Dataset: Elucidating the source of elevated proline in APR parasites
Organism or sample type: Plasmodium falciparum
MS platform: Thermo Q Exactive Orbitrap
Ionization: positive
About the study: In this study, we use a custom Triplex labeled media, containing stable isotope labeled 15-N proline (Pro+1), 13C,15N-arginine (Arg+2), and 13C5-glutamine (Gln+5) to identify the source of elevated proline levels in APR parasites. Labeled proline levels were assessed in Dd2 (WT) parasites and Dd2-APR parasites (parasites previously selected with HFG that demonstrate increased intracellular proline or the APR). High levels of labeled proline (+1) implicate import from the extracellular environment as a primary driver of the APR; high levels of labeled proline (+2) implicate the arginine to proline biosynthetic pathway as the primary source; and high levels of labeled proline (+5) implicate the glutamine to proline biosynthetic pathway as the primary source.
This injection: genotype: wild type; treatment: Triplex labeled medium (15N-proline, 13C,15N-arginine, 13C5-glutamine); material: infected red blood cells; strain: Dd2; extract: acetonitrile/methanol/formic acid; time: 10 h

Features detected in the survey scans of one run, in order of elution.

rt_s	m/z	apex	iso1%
456	602.263	1.2e5	-
457	518.301	5.7e5	31
457	356.076	1.4e5	-
458	181.962	3.5e5	-
458	646.289	1.2e5	36
458	558.296	1.1e5	38
458	215.139	1.1e5	-
458	524.372	4.0e5	34
458	188.069	3.4e5	-
458	266.152	2.5e5	-
458	538.247	1.1e5	23
459	106.050	2.1e5	-
460	214.171	1.2e5	-
460	77.038	3.0e5	-
460	214.007	1.2e5	-
460	192.139	1.1e5	-
461	164.128	6.5e5	-
461	466.330	1.5e5	26
461	522.356	1.1e5	-
461	414.814	3.5e5	-
462	255.098	5.6e5	11
462	172.095	2.7e5	-
462	550.747	1.3e5	-
463	74.096	3.7e5	-
463	278.881	5.5e5	-
464	534.774	1.8e5	-
464	166.108	1.2e5	-
464	436.797	1.1e5	-
464	470.132	1.2e5	-
464	235.119	1.9e5	13
464	282.147	1.2e5	-
465	300.863	2.4e5	-
465	260.871	1.6e5	-
465	496.340	2.4e5	30
465	510.393	1.7e5	-
466	398.840	5.0e5	-
466	638.758	1.3e5	-
466	420.823	1.3e5	-
466	185.115	1.2e5	-
466	518.800	2.4e5	-
466	392.288	1.7e5	-
466	214.007	1.2e5	-
467	84.911	1.2e5	-
467	146.981	2.3e5	-
468	90.055	3.4e5	-
468	284.889	2.5e5	-
468	124.040	2.0e5	-
468	382.866	5.2e5	-
468	144.982	5.3e5	6
468	508.377	1.5e5	28
468	124.938	1.5e5	-
468	198.114	1.1e5	-
468	502.825	2.0e5	-
468	250.178	1.5e5	-
469	90.091	3.4e5	-
469	244.897	1.4e5	-
469	404.849	1.1e5	-
469	100.086	1.1e5	-
470	233.036	2.9e5	-
470	120.102	1.7e5	-
471	195.080	2.5e5	-
471	346.047	1.5e5	-
471	538.963	1.1e5	-
471	419.003	1.9e5	-
471	522.989	1.8e5	-
471	352.055	1.7e5	-
471	403.029	4.7e5	-
471	327.130	2.5e5	-
471	335.090	1.9e5	-
471	315.018	1.2e5	-
472	330.073	5.7e5	11
472	214.172	1.3e5	-
472	313.108	6.1e5	-
472	88.076	3.7e5	-
472	83.060	3.3e5	-
472	284.164	1.7e5	-
472	198.176	1.1e5	-
472	482.361	3.6e5	30
472	568.172	1.9e5	-
472	179.049	1.9e5	-
472	99.091	4.0e5	-
472	476.937	1.7e5	-
472	279.067	1.6e5	-
472	310.087	1.2e5	-
472	214.055	1.1e5	-
473	77.038	4.2e5	-
473	551.207	1.4e5	-
473	249.141	1.1e5	-
473	370.165	6.8e5	-
473	309.095	2.6e5	-
473	285.066	1.6e5	-
473	546.191	3.6e5	33
473	523.165	1.4e5	-
473	499.473	1.4e5	-
473	70.065	1.1e5	-
473	302.115	6.2e5	-
473	537.143	3.2e5	-
473	760.270	2.4e5	27
474	753.260	5.1e5	29
474	81.919	3.6e5	-
474	157.134	3.3e5	-
474	119.299	2.7e5	-
474	586.170	2.4e5	-
474	559.125	2.0e5	-
474	237.091	1.8e5	-
474	242.099	1.7e5	-
474	498.900	1.5e5	-
474	259.053	1.4e5	-
474	241.005	1.3e5	-
474	371.160	2.7e5	-
474	152.037	2.4e5	-
474	612.255	2.3e5	-
474	81.918	1.2e5	-
474	759.268	6.4e5	-
474	715.304	5.8e5	35
474	99.091	5.1e5	-
474	131.118	4.2e5	-
474	262.086	3.4e5	-
474	264.088	2.3e5	-
474	124.795	1.7e5	-
474	100.102	1.5e5	-
474	281.056	1.5e5	-
475	237.318	5.9e5	-
475	134.118	5.4e5	-
475	88.076	3.6e5	-
475	138.091	1.4e5	-
475	781.249	1.4e5	-
475	314.175	2.0e5	-
475	242.114	1.8e5	-
475	240.909	4.8e5	-
475	88.039	2.6e5	-
475	87.055	1.7e5	-
475	277.112	1.7e5	-
475	77.038	3.6e5	-
475	279.099	2.1e5	-
475	277.049	1.6e5	-
476	477.482	1.6e5	-
476	374.156	1.5e5	-
476	543.151	4.6e5	-
476	88.076	3.6e5	-
476	116.034	1.9e5	-
476	198.176	1.3e5	-
476	277.115	1.3e5	-
476	300.048	1.2e5	-
476	77.038	3.6e5	-
476	297.159	1.8e5	-
476	155.043	1.4e5	-
476	106.086	1.3e5	-
476	476.929	1.1e5	-
477	134.045	4.3e5	-
477	84.081	1.5e5	-
477	146.081	1.4e5	-
477	343.161	1.1e5	-
477	663.109	1.3e5	-
477	403.029	5.4e5	-
477	239.007	4.3e5	-
477	382.380	1.1e5	-
478	131.090	1.6e5	-
478	239.200	3.9e5	-
478	177.025	1.2e5	-
478	419.003	1.5e5	-
478	214.008	1.3e5	-
478	198.112	1.2e5	-
479	239.206	4.5e5	-
479	469.197	4.5e5	23
479	239.063	3.5e5	-
479	198.177	1.2e5	-
479	642.947	1.2e5	-
479	214.122	1.1e5	-
479	283.144	3.7e5	13
479	139.988	1.9e5	-
479	354.594	1.4e5	-
479	214.171	1.4e5	-
479	522.988	2.3e5	-
479	260.975	1.1e5	-
480	239.148	3.5e5	-
480	134.063	2.1e5	-
480	239.070	2.1e5	-
480	390.192	5.9e5	-
480	230.114	1.4e5	-
480	178.009	1.1e5	-
481	84.044	2.8e5	-
481	385.175	2.3e5	20
481	134.063	4.2e5	-
481	131.053	2.3e5	-
481	176.093	1.2e5	-
481	100.066	1.2e5	-
481	310.999	1.1e5	-
481	198.114	1.1e5	-
482	105.084	3.9e5	-
482	151.090	2.9e5	-
482	101.071	2.2e5	-
482	708.181	1.2e5	-
482	88.058	5.8e5	-
482	190.049	5.5e5	-
482	156.065	5.0e5	-
482	157.049	3.9e5	-
482	483.212	3.9e5	30
482	316.016	2.5e5	-
482	151.048	1.9e5	-
482	267.095	1.3e5	-
482	137.071	1.1e5	-
482	169.059	5.9e5	6
482	191.040	3.3e5	-
482	100.065	1.2e5	-
482	435.975	1.2e5	-
483	77.038	3.4e5	-
483	278.881	1.7e5	-
483	185.033	1.7e5	-
483	100.066	1.2e5	-
483	316.151	1.7e5	-
483	100.087	1.2e5	-
483	198.258	1.1e5	-
483	205.119	3.4e5	10
483	355.166	3.0e5	28
483	160.108	1.3e5	-
484	76.076	1.7e5	-
484	100.049	1.5e5	-
484	203.114	1.4e5	-
484	158.922	1.1e5	-
484	398.840	1.4e5	-
485	71.062	2.5e5	-
485	502.825	1.8e5	-
485	124.938	1.2e5	-
486	180.904	2.6e5	-
486	382.866	5.3e5	-
486	130.159	1.7e5	-
486	232.918	1.1e5	-
486	192.123	2.5e5	-
486	404.848	1.4e5	-
487	125.090	4.0e5	-
487	214.010	1.1e5	-
487	385.129	4.0e5	17
487	206.140	2.6e5	-
487	254.125	1.3e5	-
488	214.125	1.1e5	-
488	214.008	1.2e5	-
488	249.108	1.1e5	-
489	186.113	4.2e5	-
489	223.111	1.5e5	-
489	248.164	3.0e5	-
490	244.897	1.5e5	-
490	77.038	3.6e5	-
491	354.097	2.0e5	7
491	198.177	1.2e5	-
491	284.889	2.7e5	-
491	209.090	1.2e5	-
492	140.996	2.2e5	-
492	185.115	1.3e5	-
493	266.173	1.2e5	-
493	103.593	1.7e5	-
493	104.625	1.8e5	-
493	100.066	1.1e5	-
494	105.104	2.8e5	-
494	100.086	1.3e5	-
494	214.123	1.2e5	-
494	103.594	1.3e5	-
494	104.626	1.4e5	-
495	104.119	4.8e5	-
495	134.118	1.8e5	-
495	214.008	1.3e5	-
495	104.080	6.1e5	-
495	77.038	3.5e5	-
496	144.982	5.5e5	-
496	104.120	1.9e5	-
496	214.171	1.3e5	-
496	198.258	1.1e5	-
496	306.130	2.8e5	-
496	132.071	1.6e5	-
497	104.136	2.1e5	-
497	217.119	5.1e5	14
497	214.125	1.2e5	-
497	214.101	1.1e5	-
498	141.984	6.7e5	-
498	170.033	4.0e5	-
498	238.953	1.3e5	-
498	213.941	1.3e5	-
498	131.342	1.1e5	-
498	133.074	4.7e5	4
498	263.147	1.9e5	-
498	132.817	1.1e5	-
498	111.020	2.1e5	-
498	143.997	1.5e5	-
499	154.059	6.6e5	6
499	143.959	4.8e5	-
499	176.041	1.1e5	-
499	163.965	1.8e5	-
499	185.989	1.1e5	-
499	114.066	2.6e5	-
499	140.996	5.4e5	-
499	236.957	2.7e5	-
499	125.972	1.7e5	-
499	98.961	1.2e5	-
500	145.955	2.4e5	-
500	143.959	5.2e5	-
500	343.198	1.3e5	10
501	141.984	6.4e5	-
501	116.972	2.2e5	-
502	161.970	3.9e5	-
502	142.991	2.2e5	-
502	198.085	1.6e5	-
502	176.103	1.4e5	-
502	98.961	1.2e5	-
502	159.077	2.1e5	-
502	118.968	1.2e5	-
503	214.101	1.2e5	-
503	160.097	2.8e5	12
503	163.123	2.1e5	-
503	188.979	1.1e5	-
503	198.177	1.2e5	-
504	90.977	1.2e5	-
505	142.948	7.0e5	-
506	143.997	1.6e5	-
506	100.102	1.4e5	-
506	100.087	1.4e5	-
507	214.010	1.3e5	-
507	214.101	1.2e5	-
507	100.050	1.4e5	-
507	214.172	1.3e5	-
507	124.087	6.0e5	-
508	146.981	2.6e5	-
509	277.083	4.7e5	9
509	132.102	2.0e5	-
510	142.948	6.7e5	-
510	293.057	1.3e5	-
510	266.173	1.3e5	18
510	143.997	2.0e5	-
511	330.170	5.0e5	43
511	142.948	6.8e5	-
511	100.086	1.3e5	-
511	214.124	1.2e5	-
512	77.038	3.3e5	-
512	214.008	1.3e5	-
513	214.172	1.4e5	-
513	214.101	1.2e5	-
514	214.079	1.1e5	-
515	440.140	6.6e5	55
515	172.133	2.2e5	-
515	176.128	2.6e5	-
515	124.087	5.4e5	-
515	94.045	4.4e5	-
516	100.087	1.3e5	-
516	181.988	1.1e5	-
516	94.045	6.6e5	-
517	146.030	3.9e5	-
517	265.016	2.8e5	28
517	242.000	2.9e5	-
517	141.051	2.1e5	15
517	95.044	1.4e5	-
517	192.062	2.5e5	-
517	111.010	2.2e5	-
517	129.066	1.8e5	-
517	291.977	1.3e5	-
517	293.171	1.3e5	-
517	123.040	4.7e5	13
517	203.007	4.0e5	-
517	82.537	3.6e5	-
517	530.283	2.2e5	-
517	82.014	1.4e5	-
517	170.046	1.4e5	-
517	221.017	1.1e5	-
518	152.039	3.3e5	-
518	179.991	2.2e5	-
518	74.096	2.6e5	-
518	85.028	1.3e5	-
518	229.968	1.2e5	-
519	214.101	1.3e5	-
519	214.056	1.1e5	-
520	145.050	1.5e5	-
520	123.092	5.0e5	-
521	100.049	1.5e5	-
521	214.008	1.3e5	-
522	262.907	2.1e5	-
522	262.165	6.9e5	14
522	118.086	2.1e5	-
522	142.948	4.8e5	-
522	164.930	4.4e5	-
522	266.173	1.2e5	-
522	214.100	1.1e5	-
524	99.531	3.2e5	-
524	102.034	1.1e5	-
525	230.114	1.4e5	-
525	214.100	1.1e5	-
526	77.038	3.5e5	-
526	128.019	2.7e5	-
526	214.079	1.2e5	-
526	214.171	1.3e5	-
527	122.547	1.9e5	-
527	170.958	1.5e5	-
527	232.928	6.1e5	-
527	111.039	5.7e5	-
527	218.984	3.7e5	-
528	300.916	3.0e5	5
528	102.970	2.5e5	-
528	273.955	7.0e5	6
528	90.526	3.3e5	-
528	177.958	3.0e5	-
528	129.979	2.7e5	-
528	350.893	2.3e5	-
528	88.023	1.4e5	-
